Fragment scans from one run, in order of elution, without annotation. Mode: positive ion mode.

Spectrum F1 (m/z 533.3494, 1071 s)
strong (>30%): 477.303 497.340 515.400 516.370
medium (5-30%): 255.137 369.448 371.070 379.456 398.485 406.992 421.494 427.388 436.773 456.663 457.435 471.487 473.312 475.422 489.343 501.401 514.545 524.852

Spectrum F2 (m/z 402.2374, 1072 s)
strong (>30%): 318.172 384.272 385.283
medium (5-30%): 276.170 319.040 323.231 325.179 339.382 346.202 357.243 366.359 367.352 373.282 374.309 383.335
weak (<5%): 274.867 283.307 330.236 343.303 344.227 349.344 365.410

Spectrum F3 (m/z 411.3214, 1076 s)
strong (>30%): 289.246 393.348
medium (5-30%): 149.109 163.149 222.191 253.198 299.333 323.265 337.301 348.331 351.385 355.255 365.296 369.295 375.335 379.314 392.417 394.344
weak (<5%): 251.166 281.176 293.307 353.333

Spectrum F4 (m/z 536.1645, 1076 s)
strong (>30%): 149.044 281.050 299.061 415.035
medium (5-30%): 167.055 184.073 221.084 223.063 239.094 326.964 341.017 344.975 359.027
weak (<5%): 133.085 147.065 225.042 355.070 503.106

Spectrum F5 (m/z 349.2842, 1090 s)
strong (>30%): 331.359
medium (5-30%): 163.187 179.198 233.222 247.227 251.253 279.318 289.326 293.217 303.313 305.353 313.310 317.380 340.772
weak (<5%): 99.131 111.151 133.165 237.280 261.214 321.280 330.674 332.355

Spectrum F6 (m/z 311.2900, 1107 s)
strong (>30%): 109.089 123.098 151.143 165.158 275.273 293.244
medium (5-30%): 95.078 97.110 111.097 125.132 127.103 137.109 149.101 177.105 179.173 191.161 193.224 205.188 219.173 233.183 249.263 251.155

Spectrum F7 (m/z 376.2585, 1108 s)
strong (>30%): 293.209 358.323 359.207
medium (5-30%): 209.196 299.303 302.221 313.235 316.233 320.312 331.366 341.284 344.320
weak (<5%): 99.117 157.114 205.174 275.279 285.278 318.247 332.249 333.381 335.216 340.417

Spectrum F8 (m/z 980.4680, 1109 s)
strong (>30%): 493.267 511.362 777.415 795.421
medium (5-30%): 226.989 737.448 931.340 945.645 962.531 963.523
weak (<5%): 309.326 494.199 567.523 609.507 736.712 778.143 831.656 893.457 922.051 936.644 941.633 961.618

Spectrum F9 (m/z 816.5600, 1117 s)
strong (>30%): 255.231 256.235
medium (5-30%): 133.086 155.070 257.237
weak (<5%): 99.044 111.044 134.089 177.112 184.073

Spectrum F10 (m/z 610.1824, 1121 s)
strong (>30%): 355.069
medium (5-30%): 149.045 221.084 239.094 281.051 285.009 299.061 400.984 415.035 418.994
weak (<5%): 133.086 167.055 184.073 225.042 266.998 344.975 489.054

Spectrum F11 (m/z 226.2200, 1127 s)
strong (>30%): 86.088 166.056 167.123 208.117
medium (5-30%): 122.097 123.049 141.044 150.126 152.167 164.128 180.144 184.137 209.178
weak (<5%): 72.106 127.034 137.124 138.127 154.188 182.222 191.138 192.197 194.143

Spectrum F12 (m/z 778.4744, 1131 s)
strong (>30%): 157.002 271.009 729.400
medium (5-30%): 229.100 343.321 385.161 457.361 499.308 511.419 573.431 593.710 687.359 760.633 761.623
weak (<5%): 231.175 269.015 289.164 399.288 403.395 459.426 615.510 727.798

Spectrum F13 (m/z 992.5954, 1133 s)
strong (>30%): 271.079 957.514
medium (5-30%): 229.183 255.311 270.213 343.314 384.684 385.305 457.375 496.360 497.435 498.539 499.308 517.331 571.470 573.315 600.497 613.364 915.763 946.383 974.783 975.653

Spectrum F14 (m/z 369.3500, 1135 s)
strong (>30%): 309.280 327.233 351.291
medium (5-30%): 149.125 197.190 247.121 267.236 281.275 291.301 295.241 307.175 311.228 313.254 323.382 325.321 328.164 333.415 337.346 352.337
weak (<5%): 183.198 257.202 283.218

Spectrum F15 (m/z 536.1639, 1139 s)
strong (>30%): 149.044 281.050 299.061 415.035
medium (5-30%): 167.055 221.084 223.063 239.094 326.965 341.017 344.975 359.027
weak (<5%): 104.107 147.065 225.042 355.069 503.107

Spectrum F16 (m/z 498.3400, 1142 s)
strong (>30%): 104.107 184.073 185.076
medium (5-30%): 105.110 186.077 442.218 480.332
weak (<5%): 315.279

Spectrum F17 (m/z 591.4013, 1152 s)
strong (>30%): 533.341
medium (5-30%): 573.555 574.450
weak (<5%): 479.466 515.557 531.479 534.137 559.332 572.768 580.084

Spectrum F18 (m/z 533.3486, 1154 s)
strong (>30%): 392.336 515.447 516.414 524.905
medium (5-30%): 255.223 269.239 391.342 421.327 459.450 473.262 475.308 477.430 488.472 489.480 491.524 497.441 501.356 514.522 521.675
weak (<5%): 403.409 457.423 486.533

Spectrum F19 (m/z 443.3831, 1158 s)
strong (>30%): 299.271 425.342 426.317
medium (5-30%): 273.264 281.314 300.257 313.199 321.237 341.357 355.350 359.201 383.237 384.338 385.364 387.253 397.339 398.360 399.280 407.359 411.382 415.326 434.514

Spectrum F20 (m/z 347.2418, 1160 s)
strong (>30%): 291.096 329.228
medium (5-30%): 225.107 235.038 319.216 330.194
weak (<5%): 109.143 123.056 151.196 179.111 189.137 191.154 193.028 207.125 259.253 263.167 287.245 289.222 301.244 305.324 311.255

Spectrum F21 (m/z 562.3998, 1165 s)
strong (>30%): 543.739 544.465 545.398
medium (5-30%): 407.735 417.314 418.318 432.123 450.396 457.320 475.257 487.500 496.080 499.313 502.468 503.377 504.443 517.408 518.420 526.584 527.395 530.474 553.628

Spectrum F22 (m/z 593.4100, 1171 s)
strong (>30%): 535.393
medium (5-30%): 533.514 534.453 537.344 575.477 576.425 582.288 584.990
weak (<5%): 184.131 283.225 353.302 463.396 475.473 477.285 481.508 491.409 506.500 536.373 549.447 550.397 557.514 561.468

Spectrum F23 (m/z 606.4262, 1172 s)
strong (>30%): 265.309 493.528 494.485 588.529 589.510
medium (5-30%): 184.117 227.209 266.301 267.324 309.359 465.364 531.632 543.439 546.526 548.510 549.601 551.346 570.591 571.450 587.837 594.742 597.944

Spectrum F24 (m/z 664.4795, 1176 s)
strong (>30%): 309.362 605.733 606.520 608.469 646.574 647.558 653.303
medium (5-30%): 184.111 462.407 529.473 551.535 552.539 601.583 604.437 607.578 609.430 627.731 628.461 629.491 632.473 633.360 655.894

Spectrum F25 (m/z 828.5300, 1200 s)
strong (>30%): 103.039 255.231
medium (5-30%): 269.246
weak (<5%): 99.044 111.044 133.085 155.070 223.971

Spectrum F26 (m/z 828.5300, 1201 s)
strong (>30%): 255.217 811.610
medium (5-30%): 224.029 269.212 515.432 643.664 741.628 810.693
weak (<5%): 309.212 310.230 387.292 559.507 768.509 770.659 775.453 819.708

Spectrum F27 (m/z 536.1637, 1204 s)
strong (>30%): 149.044 281.050 299.061 415.035
medium (5-30%): 167.055 221.084 223.063 239.093 326.965 341.016 344.975 359.027
weak (<5%): 147.065 225.042 355.069

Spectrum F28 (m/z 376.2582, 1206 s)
strong (>30%): 302.115 358.292 359.248
medium (5-30%): 113.086 141.148 156.995 209.158 247.266 293.233 299.227 303.233 316.231 320.265 330.316 331.226 341.271 344.331
weak (<5%): 95.067 151.160 232.271 249.202 357.219

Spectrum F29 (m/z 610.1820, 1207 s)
strong (>30%): 355.069
medium (5-30%): 149.044 221.084 239.094 281.050 285.009 299.061 400.984 415.035 418.994
weak (<5%): 167.055 184.073 225.042 266.998 344.975 489.055

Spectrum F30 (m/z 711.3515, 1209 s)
strong (>30%): 653.385
medium (5-30%): 255.319 678.544 679.495 693.556 694.557
weak (<5%): 613.310 637.441 651.545 654.335 675.712 692.903 702.192 703.111

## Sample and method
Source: Homo sapiens
MS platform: LTQ Orbitrap Velos
Preparation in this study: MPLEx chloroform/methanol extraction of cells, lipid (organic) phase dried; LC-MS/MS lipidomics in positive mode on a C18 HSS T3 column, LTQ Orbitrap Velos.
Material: primary lung fibroblasts
Time: 0 h
Method: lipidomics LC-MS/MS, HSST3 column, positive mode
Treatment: mock infection (control)
Project: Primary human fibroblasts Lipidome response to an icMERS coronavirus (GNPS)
